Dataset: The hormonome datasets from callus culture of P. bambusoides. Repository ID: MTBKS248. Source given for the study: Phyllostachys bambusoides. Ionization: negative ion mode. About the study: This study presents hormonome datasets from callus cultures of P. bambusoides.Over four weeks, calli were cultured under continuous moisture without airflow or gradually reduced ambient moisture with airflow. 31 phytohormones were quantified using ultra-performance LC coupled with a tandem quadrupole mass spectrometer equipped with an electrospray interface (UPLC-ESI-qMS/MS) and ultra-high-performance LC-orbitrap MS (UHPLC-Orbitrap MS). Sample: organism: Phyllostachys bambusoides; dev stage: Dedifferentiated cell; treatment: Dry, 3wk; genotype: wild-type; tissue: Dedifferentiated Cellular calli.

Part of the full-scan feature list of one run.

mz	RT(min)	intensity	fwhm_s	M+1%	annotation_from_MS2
289.084	6.74	9.3e3	10	-
291.008	6.78	1.5e3	2	-
291.072	6.81	2.6e3	15	-
289.049	6.83	2.2e3	17	-
291.052	6.84	3.4e3	5	-
291.096	6.88	7.4e5	5	-
289.180	6.90	4.2e3	7	-
289.182	6.92	5.2e3	8	-
291.145	6.95	1.2e5	9	-
289.104	6.98	1.9e3	4	-
291.160	6.99	2.3e3	3	-
291.181	7.02	6.6e4	6	-
291.071	7.02	8.4e3	7	-
289.076	7.03	1.9e5	6	-
291.135	7.07	1.1e5	19	-
289.092	7.09	2.8e5	6	-
291.109	7.09	3.1e4	10	-
291.160	7.13	2.6e3	5	-
289.084	7.13	1.1e4	10	-
291.196	7.16	2.5e3	11	-
289.121	7.16	3.5e3	3	-
291.145	7.21	2.3e5	6	-
289.166	7.25	1.7e6	6	-
291.171	7.25	3.1e4	6	-
289.103	7.29	4.0e3	5	-
291.161	7.30	2.5e3	4	-
291.052	7.31	4.0e3	21	-
289.084	7.35	1.1e4	7	-
291.124	7.36	1.8e3	3	-
289.121	7.37	1.1e4	6	-
289.062	7.38	2.4e4	29	-
291.197	7.40	1.7e3	4	-
291.160	7.42	2.6e3	10	-
290.988	7.42	1.5e3	2	-
289.130	7.44	3.2e5	8	-
291.125	7.48	2.2e3	7	-
289.049	7.48	3.7e3	6	-
141.092	7.54	1.2e4	8	-
141.056	7.55	1.9e4	20	-
140.986	7.56	4.2e4	4	-
137.036	7.57	3.2e3	6	-
137.097	7.58	7.6e2	5	-
136.992	7.60	4.3e3	6	-
137.004	7.60	2.4e3	36	-
140.986	7.61	4.7e4	5	-
141.019	7.64	2.1e4	65	-
137.020	7.65	3.2e4	8	-
141.050	7.65	3.6e3	2	-
140.986	7.69	4.8e4	3	-
137.044	7.71	1.5e3	11	-
137.036	7.72	3.0e3	4	-
141.017	7.72	5.3e4	65	-
137.097	7.75	1.1e3	8	-
140.986	7.77	5.2e4	11	-
137.036	7.77	3.7e3	5	-
136.992	7.78	4.2e3	5	-
136.991	7.85	3.4e3	5	-
137.020	7.85	2.6e3	2	-
137.061	7.88	3.5e3	16	-
140.986	7.91	4.8e4	4	-
137.020	7.92	1.7e3	5	-
137.036	7.93	3.4e3	15	-
136.974	7.93	1.7e3	4	-
140.986	7.98	4.7e4	2	-
141.050	8.01	2.9e5	9	-
137.061	8.02	4.4e3	9	-
136.992	8.02	3.4e3	9	-
137.044	8.06	8.9e2	4	-
137.024	8.09	1.8e5	67	-	C7H5O3-
136.991	8.11	3.6e3	3	-
137.030	8.12	1.2e3	3	-
136.991	8.14	3.7e3	5	-
137.044	8.19	8.9e2	10	-
140.986	8.22	5.2e4	6	-
136.991	8.24	3.1e3	3	-
141.031	8.26	3.8e3	38	-
141.092	8.27	1.4e4	18	-
137.097	8.27	1.9e3	9	-
140.986	8.32	3.9e4	3	-
136.992	8.34	2.7e3	3	-
141.056	8.35	2.5e4	10	-
136.999	8.35	1.2e3	28	-
140.986	8.43	5.2e4	9	-
137.049	8.45	1.3e3	6	-
137.052	8.47	1.2e3	8	-
136.992	8.48	3.1e3	5	-
137.097	8.51	8.3e2	9	-
136.999	8.55	8.2e2	5	-
136.991	8.57	3.4e3	8	-
140.986	8.58	5.1e4	6	-
141.092	8.60	2.0e4	8	-
137.004	8.62	1.5e3	11	-
140.986	8.62	5.0e4	6	-
141.050	8.65	3.4e3	3	-
136.991	8.69	3.3e3	4	-
349.024	8.79	3.8e3	6	-
347.172	8.79	7.3e5	5	-
349.177	8.80	3.0e4	6	-
349.115	8.81	2.0e4	7	-
349.070	8.84	4.4e3	6	-
347.089	8.86	1.5e5	5	-
349.151	8.87	3.7e5	7	-
346.995	8.95	8.2e4	47	-
349.014	8.98	3.2e3	4	-
347.126	9.01	3.6e4	11	-
347.190	9.01	1.5e4	5	-
349.163	9.04	2.0e6	6	-
347.081	9.08	1.6e4	7	-
347.099	9.08	4.7e3	11	-
349.094	9.20	2.5e5	5	-
349.187	9.21	1.9e5	32	-
349.105	9.24	1.2e4	8	-
346.962	9.25	3.0e3	5	-
347.198	9.27	3.1e3	7	-
347.144	9.28	1.3e3	2	-
347.090	9.31	7.9e3	10	-
349.070	9.32	1.9e3	7	-
347.126	9.35	3.7e4	9	-
347.031	9.38	3.7e3	6	-
349.141	9.40	2.2e4	6	-
347.135	9.41	5.2e5	5	-
347.078	9.47	1.8e4	4	-
174.020	9.52	1.7e3	24	-
179.014	9.53	3.2e4	69	-
179.108	9.58	2.8e3	12	-
179.088	9.62	7.8e4	6	-
174.049	9.63	1.5e3	10	-
179.119	9.69	1.8e4	6	-
179.091	9.72	8.3e2	2	-
179.030	9.75	6.4e2	3	-
174.049	9.78	1.3e3	4	-
179.083	9.78	1.1e3	5	-
174.085	9.82	1.3e5	6	-
174.122	9.86	6.8e3	7	-
174.097	9.89	1.5e3	9	-
179.056	9.90	5.7e3	56	-
179.083	9.90	1.0e3	2	-
179.046	9.91	2.5e3	17	-
179.083	9.96	7.2e2	3	-
174.020	10.01	1.5e3	23	-
179.083	10.02	1.2e3	8	-
173.926	10.02	7.3e2	3	-
179.035	10.06	1.5e5	9	-
179.048	10.10	5.8e4	7	-
174.041	10.11	2.3e3	40	-
174.122	10.15	1.0e3	3	-
179.083	10.15	1.1e3	2	-
179.040	10.16	9.2e2	3	-
179.010	10.20	9.1e3	87	-
179.002	10.23	2.3e3	7	-
179.083	10.23	7.4e2	4	-
179.119	10.27	2.1e4	6	-
174.097	10.29	2.2e3	10	-
174.049	10.31	1.7e3	6	-
174.122	10.38	5.3e3	10	-
179.072	10.41	4.4e4	10	-
173.995	10.50	1.1e3	3	-
174.028	10.57	8.1e2	4	-
179.088	10.58	7.5e5	7	-
179.062	10.61	1.5e3	5	-
179.116	10.61	1.3e3	2	-
179.030	10.61	7.4e2	5	-
174.085	10.62	6.5e4	8	-
174.110	10.69	9.8e2	4	-
174.056	10.71	5.6e3	11	-
173.995	10.73	1.1e3	3	-
174.020	10.75	1.7e3	8	-
173.995	10.76	1.2e3	3	-
174.077	10.80	1.1e3	8	-
179.083	10.85	6.8e2	3	-
178.999	10.89	4.2e3	119	-
174.110	10.98	2.6e3	7	-
179.072	11.01	4.8e5	8	-
179.080	11.04	3.0e3	3	-
179.081	11.04	1.4e3	6	-
173.995	11.11	8.5e2	3	-
174.078	11.14	4.0e3	9	-
179.063	11.20	3.3e3	5	-
178.994	11.23	5.0e3	119	-
174.049	11.24	1.4e3	27	-
174.092	11.24	9.3e2	9	-
179.108	11.25	1.9e3	11	-
174.020	11.30	1.5e3	9	-
179.027	11.35	4.2e3	4	-
179.035	11.37	7.5e5	8	-
179.027	11.41	3.6e3	3	-
179.064	11.41	1.2e3	3	-
173.926	11.42	1.0e3	9	-
173.995	11.45	1.5e3	8	-
179.087	11.45	7.0e2	5	-
269.114	11.53	1.4e3	4	-
263.112	11.54	1.1e4	9	-
269.082	11.54	1.4e3	5	-
269.123	11.55	2.2e3	17	-
269.006	11.58	9.4e2	2	-
269.067	11.60	2.4e3	14	-
263.093	11.65	8.0e4	7	-
269.115	11.67	1.4e3	5	-
269.059	11.68	1.8e3	4	-
262.935	11.68	2.2e3	6	-
269.249	11.69	1.6e3	8	-
263.041	11.70	1.4e3	4	-
263.056	11.72	4.8e3	64	-
263.139	11.77	2.8e3	5	-
263.042	11.80	1.3e3	3	-
269.059	11.82	2.5e3	7	-
263.042	11.87	1.2e3	2	-
269.044	11.88	2.3e3	7	-
269.124	11.91	1.2e3	6	-
269.067	11.92	2.4e3	11	-
269.249	11.99	1.2e3	3	-
269.006	12.01	9.2e2	3	-
263.093	12.03	4.9e4	10	-
269.167	12.05	9.5e3	6	-
262.976	12.07	9.4e2	4	-
269.078	12.11	1.9e3	5	-
263.129	12.14	1.5e4	8	-
269.115	12.14	3.0e3	5	-
269.212	12.16	5.8e3	179	-
263.113	12.17	1.1e4	7	-
269.103	12.19	2.7e5	10	-
262.935	12.22	1.4e3	10	-
269.176	12.27	1.3e4	8	-
269.123	12.28	2.2e3	8	-
269.059	12.30	2.5e3	7	-
263.150	12.33	2.8e5	5	-
269.093	12.39	1.0e4	6	-
269.046	12.40	4.2e3	8	-
269.159	12.41	4.3e3	5	-
269.124	12.42	1.2e3	3	-
263.139	12.42	1.5e3	3	-
263.104	12.45	7.3e5	6	-
269.067	12.46	2.4e3	6	-
269.150	12.47	4.7e3	6	-
269.006	12.47	1.4e3	4	-
269.059	12.53	2.1e3	8	-
263.093	12.60	1.7e6	6	-
269.249	12.64	8.2e2	2	-
269.059	12.66	2.2e3	4	-
269.124	12.67	1.6e3	6	-
263.035	12.68	2.0e3	9	-
262.935	12.69	1.0e3	3	-
269.150	12.71	7.8e3	6	-
262.976	12.74	1.6e3	15	-
269.046	12.74	2.2e3	6	-
269.249	12.79	1.4e3	6	-
263.150	12.79	2.3e4	7	-
262.935	12.79	1.0e3	2	-
263.140	12.84	1.4e3	2	-
269.124	12.84	2.0e3	10	-
263.129	12.87	5.8e4	5	-
269.176	12.89	1.8e4	10	-
263.177	12.90	1.6e3	2	-
262.935	12.91	1.8e3	9	-
269.103	12.95	5.6e4	8	-
263.068	12.97	2.2e3	6	-
263.140	12.97	1.2e3	5	-
262.935	13.00	1.8e3	10	-
263.177	13.01	3.2e3	5	-
263.035	13.03	1.8e3	6	-
269.167	13.05	1.1e6	5	-
269.082	13.11	2.8e3	8	-
263.129	13.12	2.6e5	6	-
269.025	13.12	2.4e3	8	-
269.046	13.13	3.5e3	7	-
263.041	13.15	4.1e3	8	-
263.025	13.15	4.2e3	6	-
263.068	13.16	2.0e3	3	-
263.035	13.16	1.3e3	3	-
269.140	13.20	1.7e5	10	-
269.088	13.26	1.2e4	114	-
268.999	13.27	4.9e4	7	-
263.035	13.27	1.9e3	14	-
262.935	13.28	1.2e3	3	-
269.068	13.30	2.0e3	16	-
269.124	13.31	2.0e3	12	-
263.068	13.32	1.3e3	3	-
262.976	13.33	1.3e3	2	-
263.177	13.35	1.5e3	7	-
269.006	13.36	1.4e3	3	-
269.124	13.39	1.2e3	3	-
269.159	13.40	2.7e3	21	-
262.935	13.43	2.5e3	4	-
263.069	13.45	1.8e3	12	-
263.041	13.48	2.1e3	3	-
263.056	13.50	3.7e3	18	-
268.999	13.50	2.0e4	8	-
269.124	13.53	1.6e3	11	-
263.041	13.53	1.3e3	2	-
269.081	13.55	4.2e3	9	-
269.249	13.55	1.5e3	4	-
263.077	13.56	9.7e3	9	-
269.115	13.59	1.3e3	3	-
263.140	13.62	1.1e3	2	-
262.935	13.63	2.5e3	6	-
263.042	13.66	1.2e3	3	-
262.988	13.70	1.1e4	6	-
269.115	13.70	1.4e3	9	-
269.006	13.75	1.2e3	2	-
262.935	13.80	1.6e3	4	-
263.035	13.84	1.4e3	3	-
269.082	13.85	3.6e4	6	-
263.069	13.89	1.8e3	21	-
263.041	13.92	1.5e3	11	-
269.124	13.95	1.7e3	9	-
269.059	13.96	3.1e3	5	-
269.006	14.00	1.3e3	5	-
263.068	14.03	1.6e3	7	-
263.140	14.07	1.7e3	8	-
263.035	14.07	1.5e3	4	-
268.999	14.08	8.3e3	8	-
262.935	14.08	2.6e3	22	-
263.056	14.10	2.8e3	34	-
269.067	14.13	1.8e3	2	-
269.006	14.14	1.5e3	4	-
268.980	14.17	1.1e3	4	-
269.124	14.19	1.0e3	3	-
269.082	14.21	1.3e3	2	-
263.068	14.22	1.3e3	8	-
263.177	14.23	4.1e3	9	-
269.176	14.26	1.9e5	8	-
263.041	14.26	1.8e3	4	-
262.976	14.28	1.3e3	3	-
263.104	14.32	1.1e4	9	-
269.068	14.35	1.4e3	3	-
269.017	14.36	2.0e3	4	-
263.035	14.37	1.4e3	3	-
269.059	14.39	1.7e3	3	-
263.006	14.42	2.6e4	6	-
269.006	14.43	1.2e3	3	-
269.124	14.46	1.1e3	2	-
262.935	14.47	2.2e3	16	-
269.159	14.48	1.9e3	4	-
269.082	14.49	1.5e3	11	-
269.249	14.49	9.9e2	3	-
269.067	14.49	1.9e3	3	-
209.057	14.53	1.8e3	3	-
214.072	14.54	1.3e3	4	-
214.153	14.56	1.1e3	3	-
209.102	14.57	1.4e3	6	-
209.014	14.59	1.2e3	4	-
214.117	14.60	7.4e4	6	-
209.005	14.63	6.6e3	149	-
209.077	14.64	1.7e3	6	-
214.154	14.64	4.3e3	8	-
214.134	14.65	5.1e3	3	-
209.155	14.67	9.5e2	3	-
214.145	14.68	9.6e5	6	-
214.003	14.72	1.4e3	22	-
209.067	14.73	1.2e4	149	-
209.021	14.77	8.7e2	3	-
214.036	14.88	9.6e2	5	-
209.102	14.88	2.6e4	7	-
214.080	14.90	1.2e3	7	-
214.109	14.93	3.0e4	8	-
209.014	14.96	1.4e3	18	-
214.063	14.98	1.5e3	5	-
214.003	15.03	1.4e3	6	-
214.073	15.06	9.7e2	9	-
209.082	15.10	2.3e4	12	-
214.003	15.12	1.4e3	2	-
214.149	15.17	9.5e5	7	-
209.119	15.20	2.2e4	11	-
209.094	15.21	4.1e3	84	-
209.013	15.22	1.7e3	6	-
209.155	15.22	1.2e3	4	-
209.021	15.22	9.6e2	3	-
214.088	15.25	7.6e2	2	-
214.063	15.25	1.5e3	11	-
209.056	15.28	1.6e3	6	-
214.072	15.29	1.4e3	5	-
209.009	15.31	3.5e3	149	-
209.155	15.34	1.2e3	5	-
214.080	15.35	1.1e3	3	-
209.014	15.40	1.4e3	7	-
209.155	15.45	1.5e3	3	-
214.081	15.46	1.0e3	3	-
209.155	15.50	1.1e3	14	-
214.003	15.54	1.6e3	11	-
214.072	15.57	1.3e3	10	-
209.014	15.57	1.1e3	3	-
208.985	15.65	1.8e3	12	-
214.081	15.67	7.3e2	3	-
214.154	15.68	1.4e3	2	-
209.014	15.73	1.1e3	9	-
214.003	15.73	1.7e3	9	-
214.063	15.73	1.6e3	11	-
208.985	15.80	1.5e3	8	-
209.014	15.81	1.3e3	3	-
209.057	15.85	1.7e3	15	-
209.155	15.85	1.1e3	3	-
214.072	15.89	1.1e3	3	-
209.102	15.92	7.6e4	8	-
214.072	15.95	1.3e3	4	-
214.063	15.95	1.2e3	3	-
209.014	15.97	1.4e3	6	-
214.081	15.98	1.2e3	5	-
209.057	16.00	1.5e3	8	-
214.182	16.00	1.3e3	3	-
209.155	16.03	1.1e3	5	-
